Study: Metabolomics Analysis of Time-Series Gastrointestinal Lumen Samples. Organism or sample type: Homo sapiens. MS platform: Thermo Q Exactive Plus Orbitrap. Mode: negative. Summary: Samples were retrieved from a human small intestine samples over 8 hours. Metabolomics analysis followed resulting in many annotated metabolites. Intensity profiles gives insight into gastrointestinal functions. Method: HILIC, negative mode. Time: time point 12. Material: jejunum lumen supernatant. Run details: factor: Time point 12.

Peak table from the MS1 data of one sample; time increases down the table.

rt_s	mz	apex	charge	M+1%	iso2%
367	115.9191	1.3e5	-	-	-
367	586.3443	1.0e5	1	31	-
367	132.8663	4.9e5	-	-	-
368	89.0228	4.5e5	-	-	-
368	112.9840	3.3e5	1	3	-
368	61.9868	2.1e5	-	-	-
368	329.0634	7.9e4	-	-	-
368	190.0707	2.5e5	1	9	-
368	362.1559	1.8e5	2	36	-
368	215.0315	1.8e5	1	9	36
368	191.0547	1.7e5	-	-	-
368	226.0477	1.6e5	-	-	-
368	547.1444	1.0e5	1	22	-
369	162.8376	1.7e5	-	-	-
369	229.0706	1.2e5	1	13	-
369	344.1889	9.6e4	1	23	-
369	159.0284	8.5e4	-	-	-
369	160.8405	1.8e5	-	-	-
369	533.0921	1.6e5	1	28	-
370	443.1545	3.8e5	1	26	-
370	161.0440	1.1e5	-	-	-
370	215.0086	8.1e4	-	-	-
370	75.0072	8.0e4	-	-	-
370	595.3840	1.7e5	1	32	-
370	89.0229	3.8e5	-	-	-
370	187.9404	3.4e5	-	-	-
370	342.1733	1.0e5	1	26	-
371	421.1868	8.7e4	1	36	-
371	480.2950	3.5e5	1	29	-
371	363.1637	2.7e5	2	45	-
371	263.6274	1.9e5	2	29	-
371	232.9300	1.2e5	1	22	-
372	495.2948	3.0e5	1	32	-
372	337.0919	1.3e5	1	17	-
372	565.2997	8.5e4	1	30	-
372	116.9269	2.5e5	-	-	-
372	462.2850	9.4e4	1	32	-
372	89.0228	3.6e5	-	-	-
372	531.1489	2.6e5	1	31	-
372	279.1470	2.4e5	1	12	30
372	572.3248	1.8e5	-	-	-
372	262.6195	1.5e5	2	35	-
372	493.2426	1.4e5	1	23	-
372	526.2467	1.1e5	1	30	-
372	241.0706	1.0e5	-	-	-
373	263.0795	1.2e5	-	-	-
373	287.6108	7.9e4	2	29	-
373	263.1391	4.4e5	-	-	-
373	467.1911	1.1e5	-	-	-
373	532.2882	9.8e4	-	-	-
373	191.0183	2.4e5	-	-	-
373	433.2448	1.4e5	-	-	-
373	182.9954	1.1e5	-	-	-
373	657.3307	7.8e4	-	-	-
374	500.2768	1.7e5	-	-	-
374	564.2260	2.2e5	-	-	-
375	116.3282	5.4e5	-	-	-
375	116.5764	1.7e5	-	-	-
375	116.5788	9.0e4	-	-	-
376	467.0701	2.9e5	-	-	-
376	461.5529	2.7e5	-	-	-
376	287.6106	3.1e5	-	-	-
376	262.6193	3.1e5	-	-	-
377	526.2466	3.2e5	1	48	-
377	304.2095	1.8e5	-	-	-
378	128.8243	4.5e5	-	-	-
378	496.2723	3.0e5	-	-	-
378	129.0722	1.5e5	-	-	-
378	129.0697	1.5e5	-	-	-
378	517.5080	3.2e5	-	-	-
378	446.2891	3.2e5	-	-	-
378	572.3253	1.8e5	-	-	-
378	478.2609	1.6e5	-	-	-
379	100.9320	2.7e5	-	-	-
379	65.0129	1.7e5	-	-	-
379	115.9191	9.7e4	-	-	-
379	464.4780	3.0e5	1	19	-
379	465.2646	1.2e5	-	-	-
379	465.2721	1.1e5	-	-	-
379	465.3419	1.1e5	-	-	-
379	243.1703	9.5e4	-	-	-
380	464.1141	2.3e5	1	33	-
380	169.8325	8.2e4	-	-	-
380	288.6187	3.1e5	2	30	-
380	500.2765	1.7e5	-	-	-
380	532.2880	1.2e5	1	38	-
380	464.4950	7.9e4	-	-	-
381	112.9840	2.1e5	-	-	-
381	232.0581	8.4e4	-	-	-
381	611.3776	1.2e5	-	-	-
381	328.1608	1.9e5	2	44	-
382	132.0653	2.8e5	-	-	-
382	531.2624	2.6e5	-	-	-
382	528.7631	2.5e5	-	-	-
382	132.0685	1.2e5	-	-	-
382	115.9191	1.1e5	-	-	-
382	550.2440	1.0e5	1	45	-
382	667.3439	1.0e5	1	40	-
382	344.1558	9.8e4	2	21	-
382	132.3161	8.5e4	-	-	-
382	264.6246	8.3e4	2	53	-
382	214.0697	1.7e5	-	-	-
382	316.1658	1.6e5	1	22	-
382	528.0384	9.7e4	1	30	-
382	184.0793	1.6e5	-	-	-
382	75.0072	9.4e4	-	-	-
383	535.1076	8.1e4	1	27	-
383	431.2286	1.4e5	-	-	-
383	356.1739	7.6e4	2	41	-
383	425.2754	1.2e5	1	19	-
383	572.3250	9.6e4	1	35	-
383	520.2643	8.9e4	-	-	-
384	576.2291	8.9e4	-	-	-
384	463.2325	7.5e4	-	-	-
384	132.8662	4.3e5	-	-	-
384	112.9840	2.4e5	-	-	-
384	363.1637	1.6e5	2	31	-
385	288.6087	1.6e5	2	41	-
385	140.9845	9.5e4	-	-	-
385	132.8662	4.2e5	-	-	-
385	267.0726	1.1e5	-	-	-
385	216.0865	7.8e4	-	-	-
385	199.0599	8.7e4	1	7	-
385	116.9269	1.9e5	-	-	-
386	757.2710	2.1e5	1	44	14
386	489.1378	1.1e5	1	28	-
386	65.0129	1.4e5	-	-	-
386	61.9868	1.3e5	-	-	-
386	140.9845	9.2e4	-	-	-
387	261.1269	4.0e5	1	12	-
387	567.3159	2.4e5	1	32	7
387	132.8662	4.4e5	-	-	-
388	160.8405	5.3e5	-	-	-
388	162.8376	5.2e5	1	3	35
388	289.6165	5.0e5	2	36	-
388	257.8183	2.5e5	-	-	-
388	636.2979	1.8e5	1	27	-
388	197.8066	1.8e5	-	-	-
388	64.2497	1.1e5	-	-	-
388	521.2725	1.1e5	2	60	-
388	169.8325	8.7e4	-	-	-
388	259.8153	8.6e4	-	-	-
388	72.1542	8.0e4	-	-	-
388	498.2877	4.9e5	1	29	-
388	195.8095	1.2e5	-	-	-
388	623.3048	9.1e4	1	30	-
388	199.8037	8.0e4	-	-	-
388	134.8930	7.5e4	-	-	-
388	462.2848	5.8e5	1	29	-
388	255.8212	2.4e5	-	-	-
388	600.2269	2.0e5	1	31	10
389	568.2664	1.3e5	1	31	-
389	157.0352	1.3e5	-	-	-
389	555.3159	8.8e4	-	-	-
389	530.2779	5.0e5	1	27	-
389	132.8662	4.2e5	-	-	-
389	112.9840	3.1e5	-	-	-
389	61.9868	1.4e5	-	-	-
389	524.2980	1.0e5	-	-	-
389	315.1351	1.4e5	2	34	-
390	182.0267	3.2e5	1	9	5
390	65.0129	1.7e5	-	-	-
390	467.2634	3.2e5	1	33	5
390	522.2819	2.3e5	1	32	-
390	663.3735	8.3e4	1	45	-
391	555.1703	3.5e5	1	33	6
391	165.0178	8.1e4	-	-	-
391	210.0760	7.8e4	1	13	-
391	348.1917	1.7e5	1	19	-
391	232.9302	1.3e5	-	-	-
391	517.2428	8.9e4	1	35	-
392	116.9269	3.0e5	-	-	-
392	61.9868	1.9e5	-	-	-
392	132.8663	4.3e5	-	-	-
392	187.9405	4.0e5	-	-	-
392	446.1112	2.6e5	1	21	-
392	462.1757	2.5e5	1	28	-
392	295.0514	1.8e5	1	10	33
392	500.3081	1.4e5	1	26	-
392	520.2664	1.4e5	1	26	-
393	191.0184	2.5e5	-	-	-
393	575.1788	1.8e5	1	28	7
393	334.1220	1.5e5	1	20	-
394	553.3004	3.9e5	1	31	-
394	381.0485	3.8e5	1	13	-
394	443.1546	2.6e5	1	20	-
394	505.1817	1.3e5	1	25	-
394	530.2778	1.2e5	1	32	-
394	522.2819	1.4e5	1	29	-
395	89.0228	3.7e5	-	-	-
395	302.1500	3.6e5	1	20	-
395	363.0797	1.6e5	1	14	-
395	549.1460	1.0e5	1	27	-
395	435.1871	1.8e5	1	22	-
395	140.9845	1.1e5	-	-	-
396	65.0129	1.4e5	-	-	-
396	129.0177	1.3e5	-	-	-
396	348.6741	1.1e5	2	39	-
396	561.1630	8.5e4	-	-	-
396	112.9840	3.6e5	-	-	-
